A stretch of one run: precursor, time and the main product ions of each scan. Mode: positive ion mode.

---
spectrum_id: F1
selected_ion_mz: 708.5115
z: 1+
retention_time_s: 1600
mzs: [146.862, 184.029, 439.288, 440.159, 495.306, 496.334, 551.386, 552.366, 552.994, 607.391, 607.820, 608.478, 663.564, 664.505]
intensities: [3, 3, 7, 8, 28, 75, 27, 100, 3, 15, 2, 98, 2, 57]

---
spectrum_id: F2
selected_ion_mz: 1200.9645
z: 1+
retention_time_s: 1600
mzs: [124.967, 147.848, 184.022, 225.275, 252.182, 253.306, 264.254, 265.259, 266.311, 282.974, 283.289, 375.978, 385.076, 414.021, 448.276, 459.475, 464.552, 478.415, 491.394, 495.476, 520.590, 521.664, 537.237, 607.278, 629.356, 685.450, 782.559, 799.693, 946.598, 1101.693]
intensities: [10, 8, 47, 7, 40, 5, 100, 73, 12, 12, 9, 25, 6, 7, 8, 13, 5, 16, 12, 6, 28, 5, 13, 7, 12, 25, 9, 7, 20, 8]

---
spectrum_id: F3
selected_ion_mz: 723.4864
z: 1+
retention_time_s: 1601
mzs: [95.032, 109.130, 135.094, 146.938, 184.146, 265.227, 439.070, 439.412, 440.166, 467.407, 495.281, 496.336, 540.427, 551.400, 552.391, 577.579, 599.271, 599.626, 607.425, 607.839, 608.428, 663.487, 664.512, 723.487]
intensities: [3, 3, 2, 46, 3, 2, 5, 4, 9, 3, 62, 61, 3, 70, 100, 25, 5, 49, 44, 2, 80, 18, 61, 8]

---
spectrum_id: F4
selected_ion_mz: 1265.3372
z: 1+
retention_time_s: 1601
mzs: [399.673, 412.936, 427.758, 442.022, 454.777, 469.731, 496.874, 511.860, 537.894, 538.984, 578.986, 621.041, 622.956, 647.448, 652.064, 652.719, 653.028, 736.871, 755.143, 756.983, 768.818, 770.783, 813.066, 814.966, 829.130, 841.124, 852.988, 857.106, 871.154, 883.085, 899.133, 1001.260, 1043.290, 1071.338, 1099.150, 1265.344]
intensities: [24, 20, 23, 13, 19, 16, 33, 58, 12, 60, 15, 26, 12, 20, 13, 17, 16, 15, 18, 20, 14, 11, 41, 14, 18, 33, 15, 13, 16, 30, 14, 15, 12, 21, 13, 100]

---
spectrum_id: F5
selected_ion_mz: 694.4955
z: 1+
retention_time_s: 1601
mzs: [439.125, 440.196, 495.235, 496.374, 551.410, 551.961, 552.384, 571.527, 607.473, 608.012, 608.492, 664.564]
intensities: [5, 6, 26, 57, 22, 3, 100, 4, 14, 2, 80, 52]

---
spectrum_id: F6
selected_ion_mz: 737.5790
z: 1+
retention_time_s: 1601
mzs: [74.016, 75.082, 184.063, 185.068, 186.103, 439.214, 440.217, 495.271, 496.314, 551.461, 552.420, 607.421, 608.411, 663.551, 664.500]
intensities: [100, 12, 51, 7, 7, 8, 8, 43, 74, 42, 99, 26, 90, 9, 45]

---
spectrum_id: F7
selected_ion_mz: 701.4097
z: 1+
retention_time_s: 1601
mzs: [86.073, 184.050, 337.323, 338.307, 364.318, 365.323, 645.442]
intensities: [4, 100, 8, 11, 2, 2, 3]

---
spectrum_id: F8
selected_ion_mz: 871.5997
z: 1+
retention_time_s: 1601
mzs: [83.915, 86.085, 94.980, 97.031, 104.118, 124.920, 166.972, 184.035, 185.153, 208.234, 209.106, 268.051, 269.051, 294.121, 315.204, 333.411, 341.358, 495.272, 495.697, 504.375, 505.269, 512.287, 551.389, 576.796, 590.454, 603.410, 607.417, 685.457, 687.483, 688.433, 707.875]
intensities: [2, 9, 2, 2, 6, 3, 2, 49, 6, 4, 100, 6, 3, 4, 3, 2, 2, 37, 5, 3, 2, 4, 33, 3, 4, 2, 24, 5, 3, 12, 2]

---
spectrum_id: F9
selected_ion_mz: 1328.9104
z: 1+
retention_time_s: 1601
mzs: [383.062, 384.121, 439.324, 440.288, 441.277, 442.282, 495.345, 496.323, 497.303, 498.377, 551.406, 552.372, 553.326, 554.291, 607.404, 608.453, 609.472, 610.492, 663.537, 664.518, 665.463, 666.502]
intensities: [3, 3, 12, 18, 10, 2, 57, 100, 58, 15, 38, 74, 55, 15, 18, 43, 33, 11, 4, 10, 10, 4]

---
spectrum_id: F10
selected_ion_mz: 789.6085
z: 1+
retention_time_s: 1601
mzs: [125.082, 184.117, 185.048, 186.072, 187.097]
intensities: [2, 100, 39, 27, 3]

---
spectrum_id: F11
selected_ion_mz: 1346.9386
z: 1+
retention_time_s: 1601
mzs: [121.099, 327.093, 328.062, 383.209, 439.150, 439.839, 440.278, 441.307, 442.175, 495.373, 496.306, 497.276, 497.780, 498.211, 498.559, 499.565, 551.290, 551.666, 552.357, 553.264, 553.633, 554.342, 555.045, 555.474, 580.326, 607.428, 608.475, 609.409, 610.395, 611.478, 663.491, 664.463, 665.482, 666.492, 667.247, 667.565]
intensities: [2, 4, 3, 4, 8, 3, 16, 8, 5, 28, 58, 49, 4, 18, 5, 8, 30, 12, 100, 97, 3, 37, 4, 8, 3, 39, 76, 85, 72, 21, 11, 57, 59, 50, 12, 13]

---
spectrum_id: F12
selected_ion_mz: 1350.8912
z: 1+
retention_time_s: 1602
mzs: [685.515, 686.481, 687.470, 688.442]
intensities: [36, 100, 93, 43]

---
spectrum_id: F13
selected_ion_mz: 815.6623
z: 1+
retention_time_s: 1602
mzs: [86.062, 184.045, 185.013, 186.041, 187.083]
intensities: [6, 100, 32, 20, 3]

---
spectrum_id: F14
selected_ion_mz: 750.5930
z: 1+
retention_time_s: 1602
mzs: [67.078, 79.110, 81.098, 91.038, 93.128, 95.123, 97.105, 105.134, 107.123, 109.106, 117.030, 119.098, 121.130, 129.038, 131.068, 133.139, 135.137, 145.084, 147.052, 159.091, 161.154, 184.051, 185.070, 201.128, 294.329, 307.334, 359.304, 361.289, 390.358, 392.350, 495.298, 551.340, 607.437, 609.602, 626.580, 663.522]
intensities: [11, 11, 15, 14, 14, 17, 9, 10, 11, 9, 9, 15, 12, 13, 15, 12, 9, 10, 17, 8, 6, 29, 13, 10, 23, 9, 100, 22, 10, 59, 34, 43, 32, 6, 12, 19]

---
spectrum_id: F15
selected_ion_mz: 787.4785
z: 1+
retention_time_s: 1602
mzs: [183.993, 184.988, 185.927]
intensities: [88, 100, 41]

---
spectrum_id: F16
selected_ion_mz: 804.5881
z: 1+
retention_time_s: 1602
mzs: [88.115, 142.072, 184.150, 439.288, 494.937, 495.406, 551.412, 607.031, 607.478, 621.531, 663.513, 745.555]
intensities: [3, 15, 2, 15, 3, 89, 100, 2, 79, 4, 36, 3]

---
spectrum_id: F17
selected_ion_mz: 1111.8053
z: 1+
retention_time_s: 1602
mzs: [184.057, 297.179, 355.440, 449.342, 526.281, 622.673, 631.580, 685.364, 685.736, 749.621, 825.801, 1055.518, 1068.158]
intensities: [8, 4, 6, 100, 3, 8, 7, 41, 31, 4, 7, 2, 3]

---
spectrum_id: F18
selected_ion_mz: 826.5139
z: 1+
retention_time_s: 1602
mzs: [86.078, 87.068, 163.020, 163.857, 184.078, 185.063, 186.087, 198.010, 199.066, 200.076, 286.252, 502.178, 522.252, 526.261, 552.140, 685.531, 686.109, 767.668]
intensities: [20, 2, 5, 2, 100, 17, 4, 15, 4, 3, 3, 3, 3, 2, 2, 89, 3, 5]

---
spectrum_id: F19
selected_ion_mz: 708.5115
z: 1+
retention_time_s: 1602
mzs: [88.034, 225.253, 305.235, 432.779, 439.460, 440.313, 441.251, 441.702, 495.311, 496.303, 497.296, 497.850, 551.321, 552.429, 553.333, 553.892, 569.691, 586.346, 607.556, 608.521, 609.412, 610.079, 664.530, 665.076, 665.511, 667.560, 692.923]
intensities: [2, 2, 2, 2, 2, 8, 9, 3, 10, 44, 56, 9, 9, 64, 100, 3, 39, 2, 2, 37, 88, 7, 13, 2, 63, 3, 3]

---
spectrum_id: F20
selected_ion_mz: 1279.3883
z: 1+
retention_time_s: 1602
mzs: [355.871, 356.798, 384.830, 399.670, 424.947, 426.769, 441.766, 443.016, 467.911, 468.742, 483.901, 509.945, 510.802, 511.131, 526.003, 550.769, 553.015, 647.355, 696.942, 756.755, 773.145, 794.859, 813.082, 840.126, 855.096, 897.121, 923.079, 939.298, 967.028, 987.284, 999.417, 1000.401, 1041.716, 1043.351, 1071.307, 1085.301]
intensities: [18, 49, 93, 30, 19, 86, 29, 15, 20, 47, 32, 18, 20, 36, 26, 16, 100, 19, 20, 16, 16, 30, 59, 16, 18, 15, 16, 27, 21, 15, 19, 16, 15, 23, 38, 35]

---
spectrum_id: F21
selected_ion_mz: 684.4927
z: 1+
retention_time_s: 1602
mzs: [73.051, 91.044, 148.895, 166.941, 183.963, 221.199, 225.055, 238.986, 269.047, 284.776, 299.022, 340.881, 342.940, 355.110, 358.953, 414.978, 429.214, 442.353, 496.086, 496.504, 497.231, 497.679, 498.333, 499.219, 499.738, 553.218, 553.573, 554.298, 554.797, 555.360, 609.299, 610.501, 611.415, 612.176, 667.549, 668.417]
intensities: [6, 4, 5, 3, 4, 5, 10, 4, 4, 3, 9, 6, 3, 23, 40, 4, 23, 3, 3, 4, 18, 3, 38, 39, 4, 17, 4, 55, 11, 72, 4, 39, 100, 3, 69, 3]

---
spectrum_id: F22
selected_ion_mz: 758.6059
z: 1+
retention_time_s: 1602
mzs: [183.971, 496.393]
intensities: [100, 2]

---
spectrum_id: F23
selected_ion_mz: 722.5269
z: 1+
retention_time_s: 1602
mzs: [184.055, 439.239, 495.290, 551.409, 598.464, 607.487, 663.541]
intensities: [3, 9, 80, 100, 2, 89, 50]

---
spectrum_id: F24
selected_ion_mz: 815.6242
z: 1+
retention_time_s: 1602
mzs: [86.102, 125.002, 184.105, 185.027, 186.076, 187.018]
intensities: [7, 3, 100, 34, 22, 3]

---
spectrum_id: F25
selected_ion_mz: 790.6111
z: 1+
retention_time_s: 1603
mzs: [86.097, 125.032, 184.084, 185.014, 186.026, 187.027]
intensities: [7, 3, 100, 45, 45, 10]

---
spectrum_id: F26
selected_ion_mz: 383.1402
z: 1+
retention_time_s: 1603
mzs: [57.063, 327.219, 328.083]
intensities: [6, 22, 100]

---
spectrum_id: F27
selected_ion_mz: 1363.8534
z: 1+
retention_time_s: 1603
mzs: [183.961, 447.281, 460.871, 492.771, 503.836, 507.036, 520.375, 523.945, 533.081, 547.217, 548.676, 551.223, 585.837, 591.942, 592.934, 595.730, 603.603, 617.799, 633.932, 650.180, 677.008, 677.724, 701.273, 701.684, 762.996, 779.166, 784.322, 797.833, 838.935, 841.162, 932.359, 963.359, 1117.384, 1152.411, 1193.591, 1211.216]
intensities: [11, 7, 6, 6, 11, 7, 11, 11, 7, 6, 7, 9, 8, 23, 9, 6, 7, 10, 7, 10, 11, 7, 100, 93, 9, 18, 10, 6, 10, 6, 7, 9, 10, 7, 8, 7]

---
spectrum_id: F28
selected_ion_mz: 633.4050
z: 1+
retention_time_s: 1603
mzs: [69.066, 83.049, 84.069, 97.061, 108.902, 110.121, 111.152, 118.883, 123.013, 169.151, 173.002, 193.134, 202.214, 205.230, 216.043, 285.337, 286.023, 303.149, 313.237, 313.694, 314.239, 386.095, 416.049, 426.234, 450.542, 486.319, 495.457, 503.266, 519.618, 521.270, 526.285, 533.404, 555.549, 567.337, 598.505, 624.399]
intensities: [35, 27, 34, 32, 21, 20, 40, 42, 20, 28, 34, 18, 100, 18, 24, 53, 38, 18, 43, 24, 37, 20, 33, 64, 19, 21, 31, 24, 21, 28, 23, 22, 38, 51, 47, 26]

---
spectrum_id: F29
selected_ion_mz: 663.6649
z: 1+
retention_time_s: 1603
mzs: [383.959, 385.097, 440.234, 441.173, 442.451, 443.515, 495.200, 496.130, 497.369, 551.073, 551.835, 607.116, 607.742]
intensities: [5, 7, 25, 39, 3, 5, 29, 100, 4, 29, 74, 31, 48]

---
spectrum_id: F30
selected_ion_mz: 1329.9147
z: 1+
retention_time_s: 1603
mzs: [184.030, 328.185, 383.117, 384.140, 438.784, 439.156, 440.197, 440.533, 441.233, 442.362, 494.981, 495.373, 496.283, 496.858, 497.323, 498.105, 498.482, 499.174, 499.480, 551.407, 552.354, 553.395, 554.368, 555.424, 607.455, 607.849, 608.385, 609.501, 610.471, 610.804, 611.435, 663.494, 664.503, 665.528, 666.530, 681.508]
intensities: [5, 6, 2, 4, 2, 17, 17, 7, 16, 6, 2, 61, 100, 7, 88, 27, 26, 5, 8, 32, 94, 83, 52, 6, 12, 3, 28, 62, 18, 6, 7, 5, 6, 18, 11, 2]

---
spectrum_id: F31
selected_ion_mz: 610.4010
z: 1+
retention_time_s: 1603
mzs: [72.998, 221.212, 239.073, 285.013, 299.051, 355.132, 384.123, 385.085, 440.232, 441.261, 442.263, 496.294, 497.249, 497.889, 498.303, 553.338, 554.342]
intensities: [2, 3, 2, 3, 3, 15, 2, 4, 9, 23, 21, 16, 71, 5, 100, 13, 54]

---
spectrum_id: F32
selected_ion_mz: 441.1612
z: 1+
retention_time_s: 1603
mzs: [56.969, 57.946, 99.061, 327.129, 328.139, 329.124, 383.202, 384.195, 385.168]
intensities: [6, 2, 3, 8, 44, 67, 2, 29, 100]

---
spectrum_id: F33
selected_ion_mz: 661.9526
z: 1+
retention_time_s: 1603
mzs: [383.256, 439.294, 495.431, 551.399, 607.491]
intensities: [4, 22, 100, 68, 32]

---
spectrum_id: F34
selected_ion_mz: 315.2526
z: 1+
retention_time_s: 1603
mzs: [54.953, 55.945, 56.979, 69.056, 71.044, 72.933, 81.047, 82.021, 83.033, 91.020, 92.006, 93.052, 95.095, 97.054, 111.062, 113.135, 117.071, 120.969, 123.002, 128.951, 131.101, 133.023, 139.096, 149.003, 149.909, 150.967, 159.078, 166.985, 173.067, 185.102, 187.101, 203.132, 225.014, 226.052, 227.104, 297.101]
intensities: [58, 12, 42, 14, 34, 6, 36, 22, 6, 53, 38, 16, 12, 19, 16, 4, 6, 51, 13, 7, 6, 5, 100, 42, 21, 12, 11, 5, 6, 25, 10, 78, 15, 55, 13, 7]

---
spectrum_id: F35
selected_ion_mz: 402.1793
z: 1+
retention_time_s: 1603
mzs: [54.897, 56.933, 73.038, 80.984, 90.990, 99.025, 100.048, 129.015, 148.978, 150.105, 165.168, 167.135, 167.893, 171.140, 185.017, 221.048, 222.097, 225.100, 226.124, 226.988, 227.931, 229.090, 239.140, 239.984, 241.095, 291.164, 295.101, 295.969, 296.275, 299.221, 300.028, 313.073, 313.387, 314.081, 329.047, 347.016]
intensities: [4, 3, 9, 3, 9, 100, 39, 9, 18, 8, 2, 10, 9, 24, 10, 24, 30, 50, 63, 8, 3, 4, 16, 39, 3, 3, 22, 33, 17, 6, 24, 6, 4, 14, 3, 4]

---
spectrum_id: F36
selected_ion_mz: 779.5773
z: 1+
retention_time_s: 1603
mzs: [68.979, 69.958, 74.072, 83.104, 86.081, 100.128, 117.070, 146.972, 184.053, 185.014, 495.311, 496.363, 551.260, 552.291, 556.454, 574.525, 596.593, 638.620, 664.509, 720.542]
intensities: [3, 2, 3, 4, 9, 5, 17, 8, 16, 2, 5, 3, 2, 3, 3, 4, 100, 13, 2, 56]

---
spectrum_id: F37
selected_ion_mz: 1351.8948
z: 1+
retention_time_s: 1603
mzs: [491.588, 506.251, 526.087, 625.621, 685.472, 686.504, 686.890, 687.432, 687.843, 688.504, 689.478, 690.230]
intensities: [4, 3, 3, 5, 28, 67, 5, 100, 19, 97, 19, 4]

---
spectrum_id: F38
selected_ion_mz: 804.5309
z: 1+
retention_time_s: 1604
mzs: [88.059, 142.076, 143.090, 184.093, 439.269, 440.274, 495.329, 496.324, 551.419, 552.388, 607.472, 608.422, 622.544, 663.542, 664.493, 746.532]
intensities: [3, 18, 3, 3, 11, 12, 57, 91, 45, 100, 27, 95, 7, 8, 43, 3]

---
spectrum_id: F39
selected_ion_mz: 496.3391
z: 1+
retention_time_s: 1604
mzs: [383.466, 384.364, 439.387, 440.007, 440.531]
intensities: [43, 100, 21, 62, 82]

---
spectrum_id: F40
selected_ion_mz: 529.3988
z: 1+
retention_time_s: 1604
mzs: [60.024, 86.105, 102.124, 104.090, 184.012, 258.031, 346.307, 473.299, 511.378]
intensities: [2, 4, 4, 68, 100, 3, 2, 2, 18]

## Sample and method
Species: Homo sapiens
Instrument: Orbitrap Eclipse
Preparation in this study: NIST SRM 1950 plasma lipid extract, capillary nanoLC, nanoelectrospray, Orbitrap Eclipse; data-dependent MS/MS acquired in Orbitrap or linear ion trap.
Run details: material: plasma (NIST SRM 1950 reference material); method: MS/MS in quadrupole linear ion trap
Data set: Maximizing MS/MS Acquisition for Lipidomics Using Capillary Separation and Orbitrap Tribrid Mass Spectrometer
